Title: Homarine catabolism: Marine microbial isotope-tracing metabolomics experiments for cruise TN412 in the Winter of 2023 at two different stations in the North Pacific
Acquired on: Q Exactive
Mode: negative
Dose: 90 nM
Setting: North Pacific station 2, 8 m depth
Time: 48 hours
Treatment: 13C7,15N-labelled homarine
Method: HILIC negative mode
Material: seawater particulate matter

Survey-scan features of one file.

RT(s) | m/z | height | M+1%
184 | 132.019 | 6.0e4 | -
184 | 473.283 | 5.2e4 | -
184 | 87.008 | 4.6e4 | -
185 | 116.927 | 3.4e5 | -
185 | 84.027 | 1.1e5 | -
185 | 85.040 | 7.2e4 | -
186 | 61.001 | 3.4e5 | -
186 | 115.075 | 1.5e5 | -
186 | 141.000 | 1.1e5 | -
186 | 227.105 | 8.5e4 | -
186 | 484.851 | 5.4e4 | -
186 | 738.759 | 4.0e4 | -
187 | 129.045 | 4.4e4 | -
187 | 141.066 | 4.1e4 | -
188 | 95.024 | 4.3e5 | -
188 | 135.067 | 4.2e5 | -
188 | 162.067 | 4.1e5 | -
188 | 61.001 | 4.1e5 | -
188 | 90.009 | 3.8e5 | -
188 | 138.066 | 3.8e5 | -
188 | 189.078 | 3.7e5 | -
188 | 65.997 | 3.7e5 | -
188 | 172.062 | 3.6e5 | -
188 | 173.083 | 3.5e5 | -
188 | 144.056 | 3.4e5 | -
188 | 146.071 | 3.4e5 | -
188 | 121.040 | 3.3e5 | -
188 | 108.056 | 3.3e5 | -
188 | 96.056 | 3.3e5 | -
188 | 121.029 | 3.0e5 | -
188 | 86.024 | 3.0e5 | -
188 | 108.019 | 2.9e5 | -
188 | 162.078 | 2.8e5 | -
188 | 67.029 | 2.8e5 | -
188 | 149.046 | 2.8e5 | -
188 | 116.024 | 2.7e5 | -
188 | 134.071 | 2.7e5 | -
188 | 97.040 | 2.6e5 | -
188 | 198.078 | 2.5e5 | -
188 | 133.040 | 2.4e5 | -
188 | 161.046 | 2.4e5 | -
188 | 69.008 | 2.4e5 | -
188 | 202.073 | 2.3e5 | -
188 | 200.094 | 2.2e5 | -
188 | 125.035 | 2.2e5 | -
188 | 160.062 | 2.1e5 | -
188 | 185.083 | 2.1e5 | -
188 | 161.082 | 2.1e5 | -
188 | 148.062 | 2.1e5 | -
188 | 99.019 | 2.1e5 | -
188 | 119.060 | 1.9e5 | -
188 | 119.024 | 1.9e5 | -
188 | 160.051 | 1.8e5 | -
188 | 187.062 | 1.8e5 | -
188 | 174.078 | 1.8e5 | -
188 | 225.089 | 1.8e5 | -
188 | 173.046 | 1.8e5 | -
188 | 213.089 | 1.8e5 | -
188 | 190.073 | 1.7e5 | -
188 | 135.055 | 1.7e5 | -
188 | 111.019 | 1.7e5 | -
188 | 204.089 | 1.6e5 | -
188 | 158.046 | 1.6e5 | -
188 | 184.062 | 1.6e5 | -
188 | 165.077 | 1.6e5 | -
188 | 123.067 | 1.5e5 | -
188 | 117.020 | 1.5e5 | -
188 | 191.093 | 1.5e5 | -
188 | 156.056 | 1.5e5 | -
188 | 84.019 | 1.5e5 | -
188 | 151.062 | 1.4e5 | -
188 | 100.039 | 1.4e5 | -
188 | 188.094 | 1.4e5 | -
188 | 183.067 | 1.3e5 | -
188 | 95.060 | 1.3e5 | -
188 | 179.057 | 1.3e5 | -
188 | 158.072 | 1.2e5 | -
188 | 79.029 | 1.2e5 | -
188 | 152.046 | 1.2e5 | -
188 | 96.959 | 1.2e5 | -
188 | 210.078 | 1.2e5 | -
188 | 201.078 | 1.2e5 | -
188 | 164.082 | 1.2e5 | -
188 | 149.082 | 1.2e5 | -
188 | 174.067 | 1.2e5 | -
188 | 94.040 | 1.2e5 | -
188 | 114.019 | 1.1e5 | -
188 | 166.061 | 1.1e5 | -
188 | 122.071 | 1.1e5 | -
188 | 112.039 | 1.1e5 | -
188 | 164.046 | 1.1e5 | -
188 | 193.073 | 1.1e5 | -
188 | 239.105 | 1.1e5 | -
188 | 143.035 | 1.1e5 | -
188 | 178.073 | 1.1e5 | -
188 | 178.062 | 1.0e5 | -
188 | 215.105 | 1.0e5 | -
188 | 203.093 | 1.0e5 | -
188 | 115.029 | 1.0e5 | -
188 | 127.050 | 1.0e5 | -
188 | 218.104 | 9.7e4 | -
188 | 135.030 | 9.6e4 | -
188 | 150.030 | 9.6e4 | -
188 | 119.048 | 9.4e4 | -
188 | 117.045 | 9.3e4 | -
188 | 139.050 | 9.2e4 | -
188 | 211.074 | 9.1e4 | -
188 | 257.116 | 9.0e4 | -
188 | 255.100 | 8.9e4 | -
188 | 155.035 | 8.9e4 | -
188 | 230.105 | 8.9e4 | -
188 | 187.073 | 8.4e4 | -
188 | 126.066 | 8.3e4 | -
188 | 189.089 | 8.2e4 | -
188 | 139.062 | 8.1e4 | -
188 | 179.093 | 7.7e4 | -
188 | 240.100 | 7.7e4 | -
188 | 192.088 | 7.6e4 | -
188 | 110.071 | 7.6e4 | -
188 | 191.057 | 7.3e4 | -
188 | 159.030 | 7.2e4 | -
188 | 151.050 | 7.0e4 | -
188 | 115.050 | 6.3e4 | -
188 | 158.035 | 6.3e4 | -
188 | 154.061 | 6.2e4 | -
188 | 135.019 | 6.2e4 | -
188 | 242.105 | 6.1e4 | -
188 | 229.935 | 6.0e4 | -
188 | 72.008 | 5.9e4 | -
188 | 170.046 | 5.8e4 | -
188 | 182.047 | 5.7e4 | -
188 | 152.082 | 5.5e4 | -
188 | 187.098 | 5.4e4 | -
188 | 176.093 | 5.3e4 | -
188 | 224.094 | 5.3e4 | -
188 | 269.116 | 5.2e4 | -
188 | 266.116 | 5.1e4 | -
188 | 197.083 | 5.1e4 | -
188 | 103.029 | 4.4e4 | -
188 | 68.024 | 4.1e4 | -
188 | 226.969 | 4.0e4 | -
189 | 98.035 | 1.1e5 | -
189 | 113.035 | 1.0e5 | -
189 | 223.073 | 6.5e4 | -
189 | 170.072 | 4.7e4 | -
189 | 226.073 | 4.0e4 | -
190 | 108.032 | 6.2e4 | -
190 | 199.170 | 4.7e4 | -
191 | 176.082 | 9.9e4 | -
192 | 142.040 | 9.5e4 | -
192 | 73.016 | 6.1e4 | -
192 | 124.001 | 4.6e4 | -
192 | 149.071 | 4.1e4 | -
193 | 89.013 | 2.3e5 | -
193 | 134.059 | 9.7e4 | -
193 | 169.051 | 9.5e4 | -
193 | 243.100 | 9.3e4 | -
193 | 131.043 | 6.7e4 | -
193 | 131.060 | 5.8e4 | -
193 | 92.026 | 4.9e4 | -
193 | 146.024 | 4.7e4 | -
194 | 74.024 | 1.4e5 | -
195 | 138.030 | 8.6e4 | -
195 | 64.018 | 5.4e4 | -
195 | 180.077 | 5.0e4 | -
195 | 114.935 | 5.0e4 | -
195 | 218.068 | 4.7e4 | -
195 | 401.871 | 4.0e4 | -
196 | 76.987 | 3.5e5 | -
196 | 104.024 | 1.5e5 | -
196 | 93.045 | 8.3e4 | -
196 | 76.003 | 6.5e4 | -
196 | 96.044 | 5.7e4 | -
197 | 209.045 | 5.3e4 | -
197 | 134.054 | 5.0e4 | -
197 | 80.916 | 4.0e4 | -
198 | 127.003 | 4.2e4 | -
199 | 140.046 | 7.1e4 | -
199 | 99.055 | 5.1e4 | -
200 | 178.073 | 4.9e4 | -
201 | 771.743 | 4.7e4 | -
201 | 357.062 | 4.5e4 | -
202 | 146.035 | 2.0e5 | -
202 | 188.057 | 1.5e5 | -
202 | 199.073 | 1.4e5 | -
202 | 200.057 | 1.1e5 | -
202 | 147.030 | 1.1e5 | -
202 | 149.082 | 1.1e5 | -
202 | 228.089 | 1.1e5 | -
202 | 146.046 | 9.1e4 | -
202 | 201.089 | 9.0e4 | -
202 | 119.035 | 8.8e4 | -
202 | 123.019 | 8.7e4 | -
202 | 205.073 | 8.2e4 | -
202 | 185.046 | 8.2e4 | -
202 | 147.056 | 7.9e4 | -
202 | 229.084 | 7.8e4 | -
202 | 241.084 | 6.8e4 | -
202 | 192.088 | 6.8e4 | -
202 | 112.051 | 6.4e4 | -
202 | 160.070 | 6.1e4 | -
202 | 164.057 | 5.2e4 | -
202 | 114.935 | 5.0e4 | -
202 | 199.062 | 4.8e4 | -
202 | 149.071 | 4.6e4 | -
203 | 137.940 | 8.4e4 | -
203 | 237.089 | 8.4e4 | -
203 | 170.047 | 5.1e4 | -
204 | 182.012 | 8.8e4 | -
204 | 120.019 | 8.6e4 | -
204 | 172.051 | 7.1e4 | -
204 | 122.054 | 6.3e4 | -
204 | 107.060 | 5.8e4 | -
204 | 158.054 | 5.1e4 | -
204 | 175.098 | 5.0e4 | -
204 | 314.900 | 4.2e4 | -
204 | 61.027 | 7.1e4 | -
204 | 95.975 | 4.2e4 | -
205 | 325.184 | 4.2e4 | -
207 | 129.055 | 5.2e4 | -
208 | 265.130 | 5.3e4 | -
208 | 199.170 | 4.7e4 | -
210 | 122.035 | 4.1e5 | -
210 | 216.089 | 2.0e5 | -
210 | 96.959 | 1.4e5 | -
210 | 204.088 | 1.4e5 | -
210 | 179.057 | 8.9e4 | -
210 | 166.062 | 8.8e4 | -
210 | 242.105 | 7.0e4 | -
210 | 187.073 | 6.5e4 | -
210 | 193.073 | 6.1e4 | -
210 | 76.003 | 5.8e4 | -
210 | 137.071 | 5.6e4 | -
210 | 108.032 | 5.5e4 | -
210 | 172.051 | 4.1e4 | -
210 | 187.098 | 4.0e4 | -
211 | 178.026 | 7.0e4 | -
211 | 151.050 | 5.9e4 | -
211 | 211.912 | 5.3e4 | -
211 | 184.007 | 4.6e4 | -
211 | 131.043 | 4.5e4 | -
212 | 61.017 | 4.1e5 | -
213 | 337.906 | 4.3e4 | -
214 | 94.004 | 5.9e4 | -
215 | 148.112 | 4.7e4 | -
216 | 314.900 | 5.1e4 | -
217 | 196.910 | 1.4e5 | -
217 | 114.935 | 7.4e4 | -
217 | 126.904 | 6.8e4 | -
217 | 170.996 | 5.3e4 | -
217 | 473.283 | 5.0e4 | -
218 | 61.036 | 6.3e4 | -
221 | 133.991 | 7.4e4 | -
222 | 135.970 | 6.9e4 | -
223 | 194.906 | 4.1e4 | -
224 | 166.062 | 5.5e4 | -
224 | 137.054 | 5.1e4 | -
224 | 132.019 | 4.0e4 | -
226 | 99.055 | 4.1e4 | -
226 | 257.116 | 4.8e4 | -
228 | 156.056 | 1.2e5 | -
228 | 143.035 | 7.4e4 | -
228 | 243.100 | 7.3e4 | -
228 | 155.035 | 6.5e4 | -
228 | 200.057 | 6.3e4 | -
228 | 96.044 | 5.2e4 | -
228 | 119.048 | 4.4e4 | -
228 | 224.094 | 4.4e4 | -
228 | 61.037 | 4.3e4 | -
228 | 132.039 | 4.3e4 | -
228 | 149.071 | 4.0e4 | -
229 | 401.871 | 6.0e4 | -
230 | 141.066 | 5.1e4 | -
230 | 134.046 | 5.0e4 | -
230 | 283.630 | 4.2e4 | -
232 | 114.935 | 6.7e4 | -
232 | 199.170 | 4.5e4 | -
232 | 178.027 | 4.4e4 | -
233 | 117.928 | 5.1e4 | -
234 | 214.080 | 1.4e5 | -
234 | 61.027 | 8.3e4 | -
235 | 61.017 | 3.5e5 | -
235 | 87.008 | 5.0e4 | -
235 | 229.935 | 4.7e4 | -
236 | 293.176 | 4.8e4 | -
238 | 85.028 | 1.8e5 | -
238 | 136.990 | 4.6e4 | -
238 | 213.074 | 1.6e5 | -
238 | 314.900 | 4.2e4 | -
239 | 112.039 | 4.3e4 | -
240 | 116.927 | 3.7e5 | -
241 | 61.001 | 2.6e5 | -
242 | 199.073 | 7.3e4 | -
243 | 137.035 | 2.2e5 | -
243 | 111.019 | 1.8e5 | -
243 | 216.089 | 1.7e5 | -
243 | 213.089 | 1.5e5 | -
243 | 142.040 | 9.0e4 | -
243 | 187.073 | 8.9e4 | -
243 | 229.084 | 8.2e4 | -
243 | 166.062 | 7.8e4 | -
243 | 176.057 | 7.7e4 | -
243 | 241.084 | 7.6e4 | -
243 | 143.035 | 7.0e4 | -
243 | 155.036 | 7.0e4 | -
243 | 146.054 | 6.9e4 | -
243 | 200.057 | 6.7e4 | -
243 | 252.100 | 6.4e4 | -
243 | 159.030 | 5.4e4 | -
243 | 178.073 | 5.4e4 | -
243 | 123.019 | 5.3e4 | -
243 | 158.035 | 5.2e4 | -
243 | 220.084 | 4.4e4 | -
243 | 223.073 | 3.9e4 | -
244 | 124.001 | 4.2e4 | -
244 | 300.979 | 3.9e4 | -
245 | 61.998 | 1.1e5 | -
245 | 114.935 | 4.5e4 | -
246 | 179.057 | 9.5e4 | -
246 | 230.105 | 8.4e4 | -
246 | 237.089 | 7.0e4 | -
246 | 193.073 | 5.9e4 | -
246 | 199.098 | 5.3e4 | -
246 | 227.105 | 5.3e4 | -
246 | 119.048 | 4.7e4 | -
246 | 377.983 | 4.3e4 | -
247 | 93.045 | 1.5e5 | -
247 | 146.046 | 5.5e4 | -
247 | 215.068 | 4.4e4 | -
247 | 93.028 | 4.3e4 | -
247 | 96.044 | 4.1e4 | -
248 | 122.054 | 4.4e4 | -
249 | 122.024 | 7.8e4 | -
249 | 194.906 | 4.0e4 | -
250 | 115.075 | 1.4e5 | -
250 | 61.002 | 1.1e5 | -
250 | 94.004 | 1.1e5 | -
250 | 138.030 | 7.9e4 | -
250 | 123.030 | 4.8e4 | -
250 | 126.030 | 4.7e4 | -
250 | 135.038 | 4.7e4 | -
250 | 68.024 | 4.5e4 | -
250 | 99.055 | 4.3e4 | -
250 | 151.050 | 4.3e4 | -
252 | 112.051 | 9.7e4 | -
253 | 559.815 | 8.4e4 | -
254 | 211.912 | 5.0e4 | -
255 | 61.017 | 3.2e5 | -
258 | 85.028 | 1.7e5 | -
258 | 114.935 | 4.6e4 | -
259 | 61.036 | 6.7e4 | -
259 | 237.089 | 6.0e4 | -
259 | 61.027 | 5.8e4 | -
259 | 155.035 | 5.0e4 | -
259 | 137.071 | 4.9e4 | -
260 | 199.073 | 5.5e4 | -
260 | 152.082 | 4.3e4 | -
260 | 96.019 | 4.2e4 | -
260 | 119.048 | 4.1e4 | -
260 | 64.005 | 4.1e4 | -
261 | 123.067 | 1.1e5 | -
261 | 112.039 | 4.7e4 | -
261 | 83.043 | 4.3e4 | -
261 | 108.044 | 4.1e4 | -
261 | 107.060 | 4.1e4 | -
261 | 189.942 | 4.0e4 | -
262 | 213.089 | 9.7e4 | -
262 | 184.007 | 4.9e4 | -
262 | 238.127 | 4.5e4 | -
262 | 68.024 | 4.4e4 | -
262 | 139.062 | 4.4e4 | -
262 | 473.283 | 4.3e4 | -
263 | 110.975 | 1.2e5 | -
264 | 229.935 | 4.2e4 | -
264 | 72.992 | 4.0e4 | -
266 | 114.935 | 5.7e4 | -
267 | 230.105 | 4.6e4 | -
267 | 159.030 | 4.1e4 | -
267 | 178.073 | 3.9e4 | -
268 | 147.055 | 4.4e4 | -
268 | 143.035 | 4.0e4 | -
268 | 112.998 | 4.0e4 | -
268 | 311.169 | 4.0e4 | -
270 | 212.018 | 5.0e4 | -
271 | 213.074 | 1.7e5 | -
271 | 214.081 | 1.6e5 | -
271 | 559.815 | 8.3e4 | -
271 | 685.775 | 6.6e4 | -
271 | 199.170 | 4.5e4 | -
271 | 61.115 | 1.7e5 | -
271 | 84.950 | 1.3e5 | -
271 | 114.935 | 5.4e4 | -
271 | 293.176 | 4.7e4 | -
273 | 82.953 | 3.1e5 | -
275 | 61.001 | 3.7e5 | -
275 | 211.912 | 6.2e4 | -
275 | 212.236 | 4.5e4 | -
275 | 283.630 | 4.3e4 | -
276 | 61.017 | 2.7e5 | -
279 | 103.039 | 1.4e5 | -
